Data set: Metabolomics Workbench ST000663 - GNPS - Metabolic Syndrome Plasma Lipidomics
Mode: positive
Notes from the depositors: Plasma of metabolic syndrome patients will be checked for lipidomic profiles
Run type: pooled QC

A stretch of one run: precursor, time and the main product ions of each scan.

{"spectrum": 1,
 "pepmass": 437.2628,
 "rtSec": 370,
 "mz_values": [59.0625,149.0257,256.9632,274.9799,316.9872,376.9719,392.2816],
 "intensity_values": [6,22,100,60,13,10,7]}

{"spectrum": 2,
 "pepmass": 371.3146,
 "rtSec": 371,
 "mz_values": [59.0638,88.1124,129.0567,162.9328,164.9512,166.9497,184.9628,251.0543,268.9698,268.9880,354.2182,355.0664,371.3186],
 "intensity_values": [36,6,15,34,17,26,27,11,54,54,37,100,77]}

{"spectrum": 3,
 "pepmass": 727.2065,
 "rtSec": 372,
 "mz_values": [59.0624,104.1061,184.0728,560.8336,727.2095],
 "intensity_values": [65,5,23,17,100]}

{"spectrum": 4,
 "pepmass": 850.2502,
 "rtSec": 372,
 "mz_values": [221.0845,223.0637,266.9994,281.0515,285.0098,297.0822,299.0620,341.0181,355.0699,359.0275,371.1012,415.0368,429.0887,445.1202,503.1075,519.1384,577.1259,815.2127,850.2479],
 "intensity_values": [5,12,10,25,4,13,7,28,100,8,89,6,50,57,18,11,9,40,95]}

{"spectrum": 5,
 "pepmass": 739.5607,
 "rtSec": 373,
 "mz_values": [556.5042,680.4930,680.5348,739.5697],
 "intensity_values": [27,33,2,100]}

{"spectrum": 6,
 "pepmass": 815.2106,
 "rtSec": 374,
 "mz_values": [184.0733,185.0825,221.0828,266.9903,281.0434,281.0570,281.0718,341.0099,355.0712,355.0978,415.0461,429.0906,478.3243,503.1129,577.1260,783.5417,815.2084],
 "intensity_values": [30,5,5,6,14,6,4,3,75,7,10,13,8,27,39,10,100]}

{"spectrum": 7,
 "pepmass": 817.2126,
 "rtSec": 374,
 "mz_values": [184.0737,281.0494,282.0629,355.0749,357.0688,758.5675,759.5695,817.2007],
 "intensity_values": [16,11,4,6,11,100,5,10]}

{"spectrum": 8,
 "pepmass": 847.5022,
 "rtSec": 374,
 "mz_values": [184.0697,502.3312,591.2381,759.5528,759.5761,760.5793,760.6189,796.2086,847.4897],
 "intensity_values": [15,39,4,24,38,100,24,19,8]}

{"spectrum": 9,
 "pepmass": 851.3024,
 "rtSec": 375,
 "mz_values": [223.0640,266.9991,281.0517,282.0522,297.0828,298.0847,299.0620,341.0184,342.0194,355.0701,356.0713,371.1011,372.1028,429.0888,430.0899,445.1199,446.1210,503.1076,504.1070,520.1386,578.1256,816.2129],
 "intensity_values": [13,9,25,13,12,6,7,25,17,100,81,83,69,37,39,44,50,12,18,12,12,65]}

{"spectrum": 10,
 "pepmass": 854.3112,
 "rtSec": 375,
 "mz_values": [281.0511,283.0482,343.0158,355.0695,356.0706,357.0681,358.0686,359.0653,371.0999,372.1030,373.1000,374.0993,375.0980,430.0872,431.0853,432.0856,433.0851,446.1206,447.1170,448.1170,449.1172,819.2109],
 "intensity_values": [14,18,21,52,50,100,37,30,45,37,75,30,25,14,39,14,18,20,49,27,23,93]}

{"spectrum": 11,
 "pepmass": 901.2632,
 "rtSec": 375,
 "mz_values": [69.0468,597.4882,780.5658,781.5440,840.5208,856.5417,869.9860,884.5255,901.2541],
 "intensity_values": [9,3,2,9,6,6,18,8,100]}

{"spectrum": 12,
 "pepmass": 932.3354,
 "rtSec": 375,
 "mz_values": [100.0879,100.1139,135.0671,353.0675,427.0641,759.0645,789.5521,872.1487,872.1843,932.3241],
 "intensity_values": [1,9,2,1,7,5,1,4,12,100]}

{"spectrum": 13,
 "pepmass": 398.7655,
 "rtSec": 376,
 "mz_values": [295.1980,319.1977,337.2041,380.3047,398.7663],
 "intensity_values": [5,100,26,6,44]}

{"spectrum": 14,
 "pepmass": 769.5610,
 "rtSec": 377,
 "mz_values": [184.0738,502.3285,575.4943,597.4843,721.4741,758.5673,769.5564],
 "intensity_values": [19,5,4,12,15,100,26]}

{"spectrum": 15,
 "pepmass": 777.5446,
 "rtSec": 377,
 "mz_values": [355.0719,356.0749,371.1018,372.1044,430.1026,445.1179,446.1213,478.3304,502.2639,502.3264,503.1098,504.1048,575.5004,649.4279,664.2621,737.4331,737.4597,742.1930,758.5661,772.5057,775.0789,777.5411],
 "intensity_values": [2,1,2,3,2,2,1,9,1,12,1,1,6,4,2,1,1,2,2,1,1,100]}

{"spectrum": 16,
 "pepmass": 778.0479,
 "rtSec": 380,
 "mz_values": [355.0684,371.0975,373.0958,419.2497,431.0814,443.2578,478.2625,478.3318,479.3338,490.2908,502.3297,503.3347,521.7964,575.5020,576.5024,576.5208,637.4122,637.9255,649.4213,649.9255,664.2664,778.0454],
 "intensity_values": [1,1,1,1,1,1,1,9,3,1,13,4,1,4,1,1,1,1,3,5,2,100]}

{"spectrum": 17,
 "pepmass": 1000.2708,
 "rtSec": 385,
 "mz_values": [223.0634,266.9991,281.0490,297.0834,299.0594,341.0179,355.0688,371.1014,373.0785,415.0365,429.0876,445.1182,447.0996,503.1040,519.1384,521.1204,593.1567,595.1359,1000.2646],
 "intensity_values": [3,1,3,3,2,3,20,19,1,1,13,13,2,2,4,2,1,3,100]}

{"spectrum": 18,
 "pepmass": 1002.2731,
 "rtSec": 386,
 "mz_values": [223.0633,281.0521,297.0833,299.0646,341.0147,343.0163,355.0696,356.0715,357.0677,371.1002,372.1013,373.0990,429.0904,430.0882,431.0847,445.1212,446.1201,447.1159,503.1096,519.1328,521.1339,1002.2667],
 "intensity_values": [2,2,2,1,2,1,11,5,6,10,5,6,6,4,4,6,4,5,1,1,2,100]}

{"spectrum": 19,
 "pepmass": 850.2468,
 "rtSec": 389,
 "mz_values": [223.0649,267.0013,281.0517,297.0732,297.0834,299.0631,341.0157,355.0691,371.0982,415.0283,429.0916,445.1212,463.1213,503.1046,519.1387,799.1481,806.5701,815.1704,815.2109,815.2340,850.2468],
 "intensity_values": [4,2,10,3,4,4,14,37,23,2,21,17,2,6,4,2,4,2,13,4,100]}

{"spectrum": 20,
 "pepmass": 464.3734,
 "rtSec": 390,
 "mz_values": [74.0978,149.0289,149.0459,165.0376,167.0367,177.0880,181.0170,223.0600,359.9731,421.9780,429.0883,447.1048,447.3478,464.3713],
 "intensity_values": [100,32,41,18,41,20,17,11,7,31,31,32,68,78]}

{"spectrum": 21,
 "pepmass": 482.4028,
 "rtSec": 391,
 "mz_values": [59.0691,88.1137,89.0612,133.0847,223.0685,258.0036,283.1780,421.9751,465.3716,482.3985],
 "intensity_values": [6,6,23,24,6,7,98,9,27,100]}

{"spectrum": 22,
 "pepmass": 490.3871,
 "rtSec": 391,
 "mz_values": [100.1134,295.2376,371.2420,391.2758,410.3367,490.3926],
 "intensity_values": [98,10,12,28,12,100]}

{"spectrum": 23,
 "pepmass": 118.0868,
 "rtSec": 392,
 "mz_values": [58.0675,59.0751,59.0832,118.0858],
 "intensity_values": [30,13,7,100]}

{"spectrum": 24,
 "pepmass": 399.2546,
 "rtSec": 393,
 "mz_values": [256.9560,338.9676],
 "intensity_values": [13,100]}

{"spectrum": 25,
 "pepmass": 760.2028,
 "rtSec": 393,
 "mz_values": [184.0725,223.0651,266.9970,281.0475,285.0075,297.0759,299.0607,341.0207,355.0697,371.0999,373.0835,429.0867,445.1196,760.1938],
 "intensity_values": [9,10,5,14,3,3,2,12,46,40,7,18,25,100]}

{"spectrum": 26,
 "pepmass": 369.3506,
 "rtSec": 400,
 "mz_values": [133.1040,135.1184,147.1156,164.9510,164.9569,266.9803,287.2737,369.3500],
 "intensity_values": [6,8,17,12,9,100,8,91]}

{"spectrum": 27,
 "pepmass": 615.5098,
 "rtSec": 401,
 "mz_values": [59.0640,225.0763,281.0465,451.2020,598.3644,598.3946,615.5026],
 "intensity_values": [13,2,5,7,3,29,100]}

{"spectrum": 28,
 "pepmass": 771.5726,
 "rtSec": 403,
 "mz_values": [184.0734,478.3342,577.5269,599.5004,599.5108,674.5103,723.4951,723.5164,760.5809,760.6118],
 "intensity_values": [68,5,13,5,29,8,6,6,100,36]}

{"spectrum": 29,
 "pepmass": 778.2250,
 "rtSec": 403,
 "mz_values": [223.0647,266.9942,281.0541,282.0526,297.0801,341.0146,355.0714,356.0684,357.0838,371.1049,373.0902,429.0909,431.0743,445.1170,447.1189,519.1309,761.5721,778.2250],
 "intensity_values": [5,2,14,1,3,8,28,2,2,21,2,10,3,20,4,5,14,100]}

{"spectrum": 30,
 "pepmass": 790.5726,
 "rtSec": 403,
 "mz_values": [184.0768,237.0803,281.0525,297.0826,341.0161,355.0726,371.0993,429.0936,445.1154,445.1284,445.1544,503.0968,503.1054,503.1255,577.5244,605.5355,723.5024,731.4926,741.1952,773.4471,782.5366,790.5683],
 "intensity_values": [3,9,7,5,8,23,16,20,4,10,2,11,2,5,3,6,3,19,14,4,7,100]}

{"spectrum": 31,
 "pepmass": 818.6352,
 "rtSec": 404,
 "mz_values": [184.0740,760.5812],
 "intensity_values": [17,100]}

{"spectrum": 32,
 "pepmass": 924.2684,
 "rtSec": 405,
 "mz_values": [221.0841,223.0638,266.9993,281.0514,297.0828,299.0616,341.0186,355.0702,359.0288,371.1016,415.0362,429.0887,445.1202,503.1075,519.1384,577.1263,651.1430,889.2327,924.2678],
 "intensity_values": [4,8,7,18,8,5,23,69,6,80,5,69,55,13,12,3,5,41,100]}

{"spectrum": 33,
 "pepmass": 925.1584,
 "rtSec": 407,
 "mz_values": [223.0638,266.9987,281.0509,282.0514,297.0812,341.0181,342.0184,355.0703,356.0715,359.0283,371.1017,372.1026,429.0886,430.0898,445.1207,446.1205,503.1071,504.1064,519.1403,520.1380,652.1454,890.2333],
 "intensity_values": [10,12,25,11,9,32,20,100,69,7,89,63,70,63,47,47,10,11,9,12,6,68]}

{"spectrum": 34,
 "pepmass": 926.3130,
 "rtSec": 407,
 "mz_values": [223.0638,281.0515,297.0834,299.0691,341.0186,342.0192,343.0169,355.0706,356.0720,357.0691,371.1021,372.1031,373.1004,429.0890,430.0909,431.0873,445.1201,446.1213,447.1188,505.1061,521.1373,891.2307],
 "intensity_values": [13,23,12,11,27,14,18,88,50,61,100,55,67,71,45,69,55,34,52,15,14,90]}

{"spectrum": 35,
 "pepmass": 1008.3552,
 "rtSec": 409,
 "mz_values": [100.1137,102.1290,502.0810,823.0692,823.1177,948.1812,948.2333,964.4976,977.5019,1008.3558],
 "intensity_values": [7,10,1,1,2,4,1,2,2,100]}

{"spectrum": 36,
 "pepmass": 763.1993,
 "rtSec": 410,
 "mz_values": [223.0632,224.0643,281.0510,282.0509,283.0468,299.0690,355.0702,356.0700,357.0682,358.0691,371.1009,372.1026,373.0996,374.0987,429.0883,430.0895,431.0851,432.0849,446.1230,447.1158,448.1149,763.1995],
 "intensity_values": [3,2,3,3,3,2,12,15,16,10,13,18,18,13,2,4,4,4,3,3,3,100]}

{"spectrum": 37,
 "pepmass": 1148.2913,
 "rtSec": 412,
 "mz_values": [223.0670,266.9999,281.0511,297.0845,299.0640,341.0200,355.0693,371.1004,373.0810,429.0868,445.1201,503.1068,519.1385,521.1139,593.1531,669.1494,743.1760,1148.3057],
 "intensity_values": [1,1,3,3,1,3,16,32,2,9,21,2,4,1,1,2,2,100]}

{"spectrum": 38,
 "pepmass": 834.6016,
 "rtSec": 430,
 "mz_values": [184.0709,223.0616,267.0027,268.9736,281.0515,285.0112,297.0876,299.0631,341.0177,355.0704,371.1034,429.0877,445.1219,447.0922,503.1062,519.1440,521.1260,629.5474,651.5303,775.5211,816.2169,834.5955],
 "intensity_values": [2,3,4,2,9,1,3,2,9,24,27,12,16,1,2,5,2,1,11,9,1,100]}

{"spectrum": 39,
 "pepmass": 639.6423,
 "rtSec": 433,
 "mz_values": [88.1143,88.1221,534.5215],
 "intensity_values": [100,14,68]}

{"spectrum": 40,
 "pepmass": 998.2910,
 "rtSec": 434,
 "mz_values": [221.0844,223.0636,266.9988,281.0513,297.0826,299.0618,341.0178,355.0697,359.0281,371.1007,415.0360,429.0881,445.1195,503.1069,519.1381,593.1582,725.1604,741.1946,947.2161,963.2496,995.0687,998.2838],
 "intensity_values": [4,6,5,19,7,6,18,51,5,70,5,56,56,34,13,3,4,3,4,46,4,100]}

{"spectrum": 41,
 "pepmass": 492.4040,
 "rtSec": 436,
 "mz_values": [102.1288,251.0508,307.1194,363.1703,363.1929,419.2314,475.2936,492.4005],
 "intensity_values": [100,6,8,26,8,23,59,31]}

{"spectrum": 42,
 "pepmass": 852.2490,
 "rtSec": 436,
 "mz_values": [223.0579,268.9985,281.0479,297.0850,341.0181,355.0689,355.0824,357.0685,371.0970,371.1280,372.1006,429.0873,429.1048,445.1183,447.1017,519.1340,852.2473],
 "intensity_values": [7,3,5,7,18,22,11,3,48,3,7,10,9,17,10,5,100]}

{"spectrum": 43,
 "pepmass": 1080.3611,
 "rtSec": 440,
 "mz_values": [97.0723,100.1147,455.9654,537.3871,907.0509,1017.4863,1019.5018,1048.9232,1049.7188,1080.3687],
 "intensity_values": [2,5,4,3,5,6,2,3,7,100]}

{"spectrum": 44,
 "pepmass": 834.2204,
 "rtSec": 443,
 "mz_values": [223.0637,266.9990,281.0512,297.0818,299.0615,341.0178,355.0702,359.0283,371.1013,429.0887,445.1204,447.0981,503.1080,519.1384,834.2197],
 "intensity_values": [4,3,8,3,2,11,34,2,36,17,23,2,2,2,100]}

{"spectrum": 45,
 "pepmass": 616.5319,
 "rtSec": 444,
 "mz_values": [102.1286,102.1362,439.3362,616.5232],
 "intensity_values": [100,15,42,12]}

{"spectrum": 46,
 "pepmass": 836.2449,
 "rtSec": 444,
 "mz_values": [223.0623,266.9976,281.0507,282.0505,283.0488,297.0834,299.0696,341.0176,342.0190,343.0166,355.0703,356.0711,357.0696,371.1015,372.1008,373.0991,429.0874,430.0881,431.0869,445.1214,446.1204,447.1166],
 "intensity_values": [16,11,21,9,10,11,10,27,10,16,93,50,74,100,51,85,37,22,37,42,28,54]}

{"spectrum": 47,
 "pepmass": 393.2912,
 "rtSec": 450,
 "mz_values": [71.0865,114.1351,121.0298,149.0219,150.0320,151.0310,167.0440,272.9397,286.9773,393.2895],
 "intensity_values": [5,20,20,100,64,46,16,51,21,80]}

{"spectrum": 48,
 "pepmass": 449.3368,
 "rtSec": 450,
 "mz_values": [59.0629,238.9427,419.3064,449.3328],
 "intensity_values": [76,15,5,100]}

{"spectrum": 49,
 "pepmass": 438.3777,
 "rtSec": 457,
 "mz_values": [88.1136,133.0858,149.0202,177.1143,187.9135,239.1448,239.1632,256.9700,272.0104,274.9722,335.9915,378.0182,378.0663,397.2832,397.3029,403.2678,421.2453,421.3464,421.3757],
 "intensity_values": [12,27,19,10,16,100,18,31,32,13,29,30,8,8,8,55,16,56,16]}

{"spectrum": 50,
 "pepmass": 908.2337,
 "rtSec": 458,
 "mz_values": [223.0622,266.9983,281.0500,297.0795,299.0609,341.0195,355.0695,359.0261,371.1015,429.0883,445.1209,503.1081,519.1384,521.1203,908.2325],
 "intensity_values": [2,1,5,2,2,6,21,1,25,12,16,2,3,2,100]}

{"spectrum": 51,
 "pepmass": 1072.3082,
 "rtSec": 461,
 "mz_values": [221.0841,223.0632,266.9992,281.0519,297.0836,299.0616,341.0183,355.0704,359.0296,371.1019,415.0373,429.0890,445.1201,503.1074,519.1394,577.1267,799.1812,815.2144,1021.2396,1037.2708,1072.3043],
 "intensity_values": [3,3,3,12,4,4,11,42,3,48,3,35,40,20,8,6,2,3,4,38,100]}

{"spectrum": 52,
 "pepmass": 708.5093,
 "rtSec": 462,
 "mz_values": [413.2704,439.1963,495.2708,551.3248,607.3798,607.4113,663.4324,663.4599,708.5102],
 "intensity_values": [5,14,33,56,31,10,18,52,100]}

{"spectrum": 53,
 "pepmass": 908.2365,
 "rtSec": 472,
 "mz_values": [223.0634,266.9991,281.0508,297.0826,299.0619,341.0173,355.0697,359.0296,371.1007,415.0378,429.0873,445.1195,503.1071,519.1387,521.1174,908.2377],
 "intensity_values": [2,2,7,3,2,8,28,2,30,1,15,22,3,4,1,100]}

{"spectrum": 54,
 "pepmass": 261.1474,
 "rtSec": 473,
 "mz_values": [98.9772,98.9930,99.9819,116.9882,140.0006,141.0045,158.9990,159.9953,161.0387,201.0935,201.1165,214.8544,261.1451],
 "intensity_values": [100,16,11,12,68,32,41,24,7,8,31,8,9]}

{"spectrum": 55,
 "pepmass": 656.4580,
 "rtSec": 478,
 "mz_values": [266.1750,281.0176,297.0138,309.0472,325.0410,327.0567,337.0894,351.1234,367.1226,549.2917,579.3423,591.3710,596.3000,609.3824,621.4228,639.4139,639.4389,656.4625],
 "intensity_values": [8,21,17,51,17,41,5,4,4,20,20,100,6,15,36,6,34,78]}

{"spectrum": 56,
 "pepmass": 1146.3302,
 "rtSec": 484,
 "mz_values": [221.0844,223.0638,266.9992,281.0515,297.0830,299.0621,341.0187,355.0703,359.0289,371.1019,415.0367,429.0890,445.1206,503.1080,519.1392,577.1260,651.1442,889.2305,1095.2566,1111.2902,1142.6407,1146.3235],
 "intensity_values": [3,2,2,8,3,2,8,29,2,33,2,29,27,12,6,3,2,2,3,31,2,100]}

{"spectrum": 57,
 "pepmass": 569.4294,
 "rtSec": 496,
 "mz_values": [509.1649,569.4281],
 "intensity_values": [2,100]}

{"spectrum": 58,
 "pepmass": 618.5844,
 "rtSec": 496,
 "mz_values": [88.0734,88.1120,228.2780,558.2811,577.3472,601.3879],
 "intensity_values": [33,100,19,10,20,20]}

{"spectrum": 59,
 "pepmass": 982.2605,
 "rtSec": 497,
 "mz_values": [223.0626,266.9991,281.0496,297.0810,299.0600,341.0166,355.0687,371.1009,429.0857,445.1192,503.1053,519.1370,982.2543],
 "intensity_values": [1,1,4,2,1,5,20,26,12,18,3,4,100]}

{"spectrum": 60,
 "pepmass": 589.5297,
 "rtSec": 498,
 "mz_values": [59.0628,88.1122,221.1133,370.3478,589.5370],
 "intensity_values": [31,2,3,4,100]}

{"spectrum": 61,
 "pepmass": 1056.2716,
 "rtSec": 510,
 "mz_values": [223.0621,281.0499,281.0649,297.0752,299.0669,324.9872,341.0162,355.0695,357.0748,359.0273,371.1003,429.0871,445.1197,503.1075,503.1352,519.1317,667.1918,994.1973,1056.2782],
 "intensity_values": [1,3,1,2,1,1,4,12,1,1,17,9,10,3,1,3,1,1,100]}

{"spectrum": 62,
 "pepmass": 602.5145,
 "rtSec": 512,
 "mz_values": [88.1134,357.8956,537.2708,602.5177],
 "intensity_values": [29,2,5,100]}

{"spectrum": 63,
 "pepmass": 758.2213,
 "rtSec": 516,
 "mz_values": [147.0655,149.0443,207.0313,221.0837,225.0410,266.9973,281.0508,295.1017,299.0610,326.9642,341.0171,355.0691,359.0284,415.0365,429.0877,474.9986,503.1066,741.1950,755.7784,758.2204],
 "intensity_values": [1,1,1,3,1,1,14,1,3,1,7,6,1,6,9,1,14,1,1,100]}
